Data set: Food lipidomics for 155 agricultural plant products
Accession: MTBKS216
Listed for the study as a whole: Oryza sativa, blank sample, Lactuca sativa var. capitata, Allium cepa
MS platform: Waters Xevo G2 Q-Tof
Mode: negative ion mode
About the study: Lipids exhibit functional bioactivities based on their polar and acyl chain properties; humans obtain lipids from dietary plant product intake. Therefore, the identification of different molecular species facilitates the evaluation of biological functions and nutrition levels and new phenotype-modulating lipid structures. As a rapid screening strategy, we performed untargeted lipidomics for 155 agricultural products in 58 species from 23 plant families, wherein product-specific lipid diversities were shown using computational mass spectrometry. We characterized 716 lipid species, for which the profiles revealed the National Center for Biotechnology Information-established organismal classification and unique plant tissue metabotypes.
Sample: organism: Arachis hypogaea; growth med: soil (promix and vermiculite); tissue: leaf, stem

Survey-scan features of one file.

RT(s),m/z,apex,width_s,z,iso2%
3,102.9494,2.0e2,2,-,-
4,206.9729,3.2e2,3,-,-
4,189.8608,2.8e2,3,-,-
5,123.0583,4.6e2,1,-,-
5,252.9966,3.4e2,1,-,-
5,305.9335,2.4e2,2,-,-
5,134.8653,4.8e2,2,-,-
5,144.8819,3.6e2,4,-,-
5,130.0427,2.9e2,2,-,-
5,303.9445,5.9e2,3,-,-
5,102.9464,2.2e2,1,-,-
6,222.8437,2.3e2,1,-,-
6,320.7170,6.8e2,2,-,-
6,255.8205,4.9e2,3,-,-
6,125.8742,3.7e2,3,-,-
6,257.8200,7.0e2,4,-,-
6,107.0244,2.2e2,2,-,-
6,206.9751,3.9e2,2,-,-
7,324.7171,4.2e2,2,-,-
7,109.0408,7.6e2,2,-,-
7,187.8572,5.7e2,1,-,-
7,305.9394,2.5e2,4,-,-
8,263.8884,2.4e2,2,-,-
8,297.8714,2.4e2,1,-,-
9,322.7172,7.1e2,3,-,-
9,341.0511,3.3e2,3,-,-
9,187.8615,3.0e2,2,-,-
9,141.8676,3.9e2,5,-,-
9,144.8819,3.6e2,1,-,-
9,261.8928,3.6e2,2,-,-
9,178.9783,2.8e2,1,-,-
10,199.8076,4.1e2,4,-,-
10,256.9529,2.4e2,3,-,-
10,180.8397,8.4e2,5,-,-
10,162.8418,4.7e2,1,-,-
10,255.8236,3.7e2,3,-,-
10,178.9741,4.3e2,2,-,-
10,223.8409,2.6e2,3,-,-
10,142.8808,2.0e2,3,-,-
11,210.9494,9.0e2,4,-,-
11,102.9479,2.2e2,2,-,-
11,189.8617,2.1e2,2,-,-
11,303.9369,3.8e2,1,-,-
11,127.8685,3.2e2,2,-,-
11,144.8821,2.8e2,2,-,-
11,341.0481,2.5e2,2,-,-
11,141.8708,2.2e2,2,-,-
12,187.8611,6.8e2,2,-,-
12,322.7167,4.8e2,2,-,-
12,320.7144,4.4e2,4,-,-
12,255.8214,3.8e2,2,-,-
12,182.9552,2.4e2,2,-,-
12,168.8883,3.1e2,1,-,-
12,263.8886,2.0e2,1,-,-
13,305.9406,2.8e2,1,-,-
13,125.8720,2.4e2,2,-,-
13,100.9320,4.1e2,2,-,-
14,182.8378,6.0e2,2,-,-
14,129.9761,5.2e2,1,-,-
14,161.0433,7.5e2,3,-,-
14,463.1844,5.9e2,3,-,-
14,193.0725,3.9e2,2,-,-
14,144.8802,3.2e2,5,-,-
15,461.1733,8.0e2,1,-,-
15,464.0863,3.2e2,7,-,-
15,127.0006,2.7e2,5,-,-
15,181.0597,2.7e2,2,-,-
15,387.1151,9.1e2,3,-,-
15,143.0363,7.4e2,3,-,-
15,219.0131,4.9e2,4,-,-
15,172.0549,3.2e2,3,-,-
15,610.1505,2.1e2,6,-,-
16,101.0248,8.3e2,4,-,-
16,579.1384,5.9e2,3,-,-
16,171.0271,3.8e2,4,-,-
16,433.2043,3.7e2,8,-,-
17,115.0043,7.8e2,7,-,-
17,153.0196,5.9e2,6,-,-
17,553.1938,4.7e2,12,-,-
17,121.0360,2.4e2,12,-,-
18,433.2457,8.0e2,7,-,-
18,609.1466,6.7e2,8,-,-
18,179.0350,5.5e2,7,-,-
18,163.0407,3.1e2,6,-,-
18,464.2644,2.6e2,6,-,-
20,331.0748,7.7e2,7,-,-
20,117.0211,6.6e2,7,-,-
20,131.0339,5.2e2,6,-,-
20,269.0463,4.4e2,7,-,-
20,198.0533,2.6e2,6,-,-
20,561.2593,2.2e2,6,-,-
21,468.2214,7.5e2,7,-,-
21,187.0941,6.0e2,7,-,-
21,320.7204,5.9e2,5,-,-
22,206.1166,6.1e2,5,-,-
22,255.0661,4.7e2,8,-,-
22,423.2229,9.0e2,7,-,-
23,252.0451,9.0e2,7,-,-
23,300.0554,8.5e2,6,-,-
23,327.2163,7.8e2,7,-,-
24,183.1395,6.2e2,7,-,-
25,134.8653,9.0e2,4,-,-
25,206.9756,8.3e2,4,-,-
25,301.1047,8.2e2,6,-,-
25,132.8679,3.9e2,11,-,-
25,293.1196,3.7e2,8,-,-
26,311.1288,4.8e2,7,-,-
26,135.0070,2.6e2,4,-,-
27,252.0400,7.4e2,9,-,-
27,339.1258,3.4e2,5,-,-
27,134.0382,2.1e2,7,-,-
28,429.9084,7.3e2,4,-,-
28,329.2291,3.9e2,5,-,-
29,314.0753,7.9e2,11,-,-
29,281.1649,3.3e2,6,-,-
29,134.9890,2.7e2,6,-,-
30,144.8809,2.6e2,4,-,-
30,223.8370,2.2e2,5,-,-
31,160.8415,5.4e2,9,-,-
31,109.0405,5.2e2,6,-,-
31,206.1189,3.4e2,2,-,-
31,179.8439,2.8e2,5,-,-
31,303.9386,8.7e2,3,-,-
31,320.7162,4.4e2,4,-,-
31,158.9754,3.6e2,3,-,-
31,178.9782,6.6e2,3,-,-
31,221.8378,5.8e2,4,-,-
31,100.9357,3.5e2,3,-,-
31,321.1139,7.8e2,6,-,-
31,485.9747,4.7e2,4,-,-
31,121.0414,2.6e2,3,-,-
32,259.8160,2.4e2,2,-,-
32,162.8375,5.6e2,1,-,-
32,187.8625,4.3e2,1,-,-
32,255.8211,6.9e2,5,-,-
32,445.9072,4.1e2,2,-,-
32,191.0181,2.7e2,3,-,-
32,125.8709,2.2e2,3,-,-
33,295.1385,4.2e2,2,-,-
33,309.2068,4.0e2,3,-,-
33,263.8953,2.1e2,2,-,-
33,109.0365,6.1e2,2,-,-
33,210.9450,4.5e2,3,-,-
33,106.0405,2.5e2,1,-,-
34,261.8980,4.4e2,3,-,-
34,144.8760,3.7e2,2,-,-
34,134.8630,3.0e2,2,-,-
34,321.1108,5.5e2,3,-,-
35,109.0406,5.9e2,2,-,-
35,158.9732,4.4e2,2,-,-
35,485.9784,3.0e2,2,-,-
35,261.8900,5.1e2,2,-,-
35,142.8832,3.2e2,2,-,-
35,137.0055,2.9e2,2,-,-
35,121.0396,2.3e2,7,-,-
35,160.8440,3.2e2,3,-,-
36,197.8084,7.7e2,3,-,-
36,322.7192,3.8e2,8,-,-
36,125.8741,2.4e2,7,-,-
36,127.8661,3.7e2,3,-,-
36,132.8646,2.9e2,2,-,-
36,341.9118,2.7e2,2,-,-
36,223.8377,2.1e2,2,-,-
37,259.8160,4.1e2,2,-,-
37,320.7162,5.7e2,3,-,-
37,158.9715,6.9e2,1,-,-
37,263.8881,4.8e2,4,-,-
37,256.9554,2.5e2,7,-,-
38,323.1297,7.2e2,2,-,-
38,134.0370,2.0e2,3,-,-
38,255.8236,5.7e2,8,-,-
38,109.0345,4.6e2,2,-,-
38,162.8402,4.1e2,5,-,-
38,299.8651,2.7e2,4,-,-
38,141.8690,3.1e2,2,-,-
39,222.8462,3.3e2,2,-,-
39,158.9761,2.9e2,2,-,-
39,142.8814,2.4e2,2,-,-
39,197.8076,8.2e2,7,-,-
39,322.7137,4.8e2,2,-,-
39,206.9748,2.6e2,2,-,-
39,199.8041,3.5e2,7,-,-
39,127.8707,2.4e2,3,-,-
40,100.9314,5.0e2,6,-,-
40,144.8832,3.4e2,3,-,-
40,303.9364,3.2e2,3,-,-
40,160.8423,4.5e2,2,-,-
41,339.1283,3.8e2,5,-,-
41,341.9125,3.4e2,2,-,-
41,297.8689,3.2e2,3,-,-
41,305.9368,2.2e2,5,-,-
41,257.8212,5.5e2,5,-,-
41,143.8687,2.6e2,2,-,-
41,303.9435,5.0e2,2,-,-
41,322.7176,4.6e2,5,-,-
42,324.7122,2.1e2,2,-,-
43,221.8445,8.0e2,3,-,-
43,263.8885,3.8e2,2,-,-
43,261.8902,6.4e2,5,-,-
43,303.9392,3.9e2,3,-,-
